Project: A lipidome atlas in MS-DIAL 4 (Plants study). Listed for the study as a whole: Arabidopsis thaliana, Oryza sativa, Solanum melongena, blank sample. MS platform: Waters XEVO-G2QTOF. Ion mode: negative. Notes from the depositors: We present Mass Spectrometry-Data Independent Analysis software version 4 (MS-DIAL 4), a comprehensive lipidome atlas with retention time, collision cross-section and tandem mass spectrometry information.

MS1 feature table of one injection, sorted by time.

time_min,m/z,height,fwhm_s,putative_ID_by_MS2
2.92,356.165,1.6e3,3,
2.92,840.537,1.5e3,7,
2.92,180.840,1.1e3,17,
2.93,856.535,7.3e3,3,
2.93,158.976,3.7e3,54,
2.93,374.129,7.8e2,3,
2.94,850.548,9.7e2,3,
2.97,774.492,2.3e3,2,
2.98,841.488,9.4e2,2,
2.99,851.518,1.7e3,3,
3.00,835.521,2.3e3,5,
3.00,809.452,5.9e3,3,
3.01,281.249,4.8e3,3,
3.01,255.823,9.3e2,19,
3.01,826.482,8.7e2,2,
3.02,410.177,7.3e2,2,
3.03,605.407,2.1e3,4,
3.03,858.544,1.6e3,3,
3.03,159.979,7.7e2,3,
3.03,257.818,9.1e2,2,
3.03,595.377,8.2e2,3,
3.05,946.603,1.9e3,3,
3.07,947.608,1.3e3,4,
3.07,257.820,8.4e2,2,
3.07,219.845,9.4e2,4,
3.10,858.550,1.1e4,4,
3.10,926.553,8.1e2,4,
3.11,842.555,1.8e3,6,
3.11,197.808,7.6e2,12,
3.14,816.540,8.0e2,4,
3.15,605.406,1.8e3,3,
3.15,606.413,1.2e3,2,
3.15,839.524,8.5e2,4,
3.15,801.495,8.9e2,2,
3.16,811.520,2.0e3,2,
3.16,828.514,7.3e2,2,
3.16,197.806,8.0e2,8,
3.17,734.477,1.2e4,4,C41H70NO8P [M-H]-
3.18,812.463,7.2e2,4,
3.21,619.421,1.8e4,4,
3.21,609.391,3.3e3,4,
3.21,822.526,1.6e3,3,
3.21,922.600,1.2e3,3,
3.21,636.410,1.1e3,4,
3.22,503.379,7.6e2,4,
3.23,884.570,1.0e3,5,
3.23,383.354,1.2e3,4,
3.25,818.553,2.1e3,7,
3.26,837.482,7.4e4,4,
3.26,834.550,1.3e4,4,
3.26,935.454,1.7e3,4,
3.27,853.488,4.4e3,4,
3.27,763.461,2.5e3,4,
3.31,953.548,6.7e4,4,
3.31,607.422,1.6e4,4,
3.31,1067.521,5.4e3,4,
3.31,970.540,4.1e3,4,
3.31,943.516,4.0e3,6,
3.31,624.413,1.4e3,3,
3.31,1021.537,1.3e3,4,
3.31,992.570,1.3e3,7,
3.31,907.541,1.2e3,4,
3.33,787.468,3.5e3,4,
3.33,619.426,1.8e3,5,
3.33,1005.510,1.3e3,5,
3.33,597.385,1.1e3,6,
3.33,850.558,9.5e2,4,
3.34,794.497,3.3e3,5,
3.36,736.493,2.4e4,4,C41H72NO8P [M-H]-
3.36,803.470,2.2e3,6,
3.36,836.421,1.4e3,3,
3.37,759.481,7.8e3,5,
3.37,765.471,5.5e3,5,
3.37,813.481,4.0e3,5,
3.37,834.456,8.7e2,4,
3.38,283.263,5.2e3,4,
3.38,824.548,1.8e3,5,
3.38,829.486,1.0e3,4,
3.38,767.474,8.3e2,13,
3.38,633.440,7.6e2,3,
3.40,662.477,3.5e3,3,
3.40,777.479,2.4e3,4,
3.40,829.496,9.7e2,8,
3.40,707.455,8.1e2,5,
3.40,779.468,7.7e2,9,
3.41,739.459,1.2e3,5,
3.41,801.480,1.0e3,4,
3.42,1197.876,3.9e3,4,
3.42,635.455,1.4e3,6,
3.44,621.438,6.0e4,6,
3.44,839.497,3.4e4,4,
3.44,611.407,5.5e3,6,
3.44,309.279,4.2e3,4,
3.44,638.427,2.8e3,4,
3.45,855.503,6.6e3,4,PI 36:5; C45H77O13P [M-H]-
3.45,612.408,2.3e3,5,
3.45,715.456,1.3e3,7,
3.47,765.478,4.1e3,4,
3.49,955.564,3.0e4,4,
3.49,945.530,2.7e3,6,
3.49,789.480,2.3e3,5,
3.49,180.838,1.1e3,5,
3.49,973.557,7.1e2,9,
3.50,738.507,1.9e4,3,C41H74NO8P [M-H]-
3.50,796.511,3.1e3,4,
3.50,800.545,2.4e3,6,
3.52,705.452,8.9e3,3,*OCC(COP(=O)(O)OC)O* with * = 2 chains; 36:6 in total; C40H67O8P [M-H]-
3.52,781.467,5.6e3,6,
3.52,707.456,8.2e2,6,
3.54,791.494,7.8e5,7,
3.54,815.498,4.2e4,6,
3.54,905.474,1.1e4,6,
3.54,808.486,9.7e3,6,
3.54,1491.984,3.3e3,8,
3.54,807.515,2.7e3,8,
3.54,935.572,1.9e3,6,
3.58,981.578,1.3e5,6,
3.58,831.503,1.7e4,6,C43H77O13P [M-H]-
3.58,996.600,2.6e3,7,
3.62,741.471,8.1e4,6,
3.62,824.536,5.2e3,7,
3.62,857.516,1.2e3,12,
3.65,734.476,3.7e4,5,PE 36:6; C41H70NO8P [M-H]-
3.67,743.486,1.0e5,6,
3.67,957.577,6.2e3,5,
3.67,844.412,1.9e3,6,
3.67,772.517,1.7e3,10,
3.67,756.479,7.9e2,6,
3.70,707.466,1.9e4,6,C40H68O8P-
3.70,798.530,2.9e3,6,
3.70,891.535,2.5e3,5,
3.70,829.514,1.3e3,6,
3.70,740.531,8.6e2,11,
3.72,817.515,4.8e4,9,
3.72,795.518,7.9e3,10,
3.72,681.450,4.5e3,8,
3.72,810.502,4.0e3,7,
3.72,1549.061,2.9e3,9,
3.72,909.495,9.5e2,9,
3.76,984.599,1.6e4,6,
3.76,1523.042,1.5e3,14,
3.76,807.520,1.1e3,11,
3.80,824.546,6.2e4,6,PC 36:5; C44H78NO8P [M+HCOO]-
3.80,1599.078,4.1e3,6,
3.80,861.543,8.9e2,10,
3.82,819.530,3.4e5,8,
3.82,822.538,1.4e4,8,
3.82,836.522,7.3e3,8,
3.82,934.512,4.0e3,5,
3.82,1548.061,1.1e3,13,
3.82,773.520,1.0e3,6,
3.85,745.505,4.4e4,6,PG 34:2; C40H75O10P [M-H]-
3.85,736.495,4.1e4,7,PE 36:5; C41H72NO8P [M-H]-
3.85,683.468,1.7e4,7,*OCC(COP(=O)(O)OC)O* with * = 2 chains; 34:3 in total; C38H69O8P [M-H]-
3.85,843.532,4.0e3,6,
3.85,1522.042,3.9e3,8,
3.85,1457.995,1.8e3,5,
3.85,845.430,1.7e3,13,
3.85,1429.979,1.3e3,6,
3.89,959.597,9.3e4,11,
3.89,709.483,7.1e3,8,*OCC(COP(=O)(O)OC)O* with * = 2 chains; 36:4 in total; C40H71O8P [M-H]-
3.92,760.561,1.9e4,6,C41H78NO11-
3.92,720.491,9.0e3,11,
3.92,769.509,2.2e3,10,
3.95,800.548,9.4e4,8,PC 34:3; C42H78NO8P [M+HCOO]-
3.95,795.530,2.3e4,10,
3.95,987.619,1.6e3,14,
3.98,826.563,5.3e4,8,
3.98,721.503,1.6e4,6,PG 32:0; C38H75O10P [M-H]-
3.98,985.607,3.1e3,16,
3.98,840.577,9.1e2,14,
4.02,712.494,7.2e4,8,PE 34:3; C39H72NO8P [M-H]-
4.02,821.544,5.3e4,6,
4.02,839.538,1.8e3,6,
4.02,1499.057,1.7e3,14,
4.02,835.552,1.4e3,16,
4.02,1463.020,1.3e3,8,
4.02,1496.061,9.0e2,11,
4.05,738.510,4.8e4,5,PE 36:4; C41H74NO8P [M-H]-
4.05,685.482,1.6e4,11,C38H71O8P [M-H]-
4.05,811.516,2.6e3,10,
4.05,776.548,1.6e3,6,
4.08,747.520,2.8e4,6,PG 34:1; C40H77O10P [M-H]-
4.08,1497.035,7.3e2,12,
4.10,961.612,5.1e4,5,
4.10,978.598,2.9e3,6,
4.10,459.348,2.6e3,3,
4.10,951.586,2.5e3,4,
4.10,975.627,1.7e3,5,
4.13,814.567,2.1e3,5,
4.14,802.563,1.0e5,6,
4.14,1560.127,5.0e3,3,
4.14,598.508,1.3e3,4,
4.14,688.498,9.7e2,6,
4.15,764.523,1.2e3,6,
4.17,1555.115,1.1e3,5,
4.17,726.511,9.8e2,6,
4.18,797.544,2.4e4,4,
4.18,711.494,1.5e3,12,
4.18,1472.076,1.2e3,6,
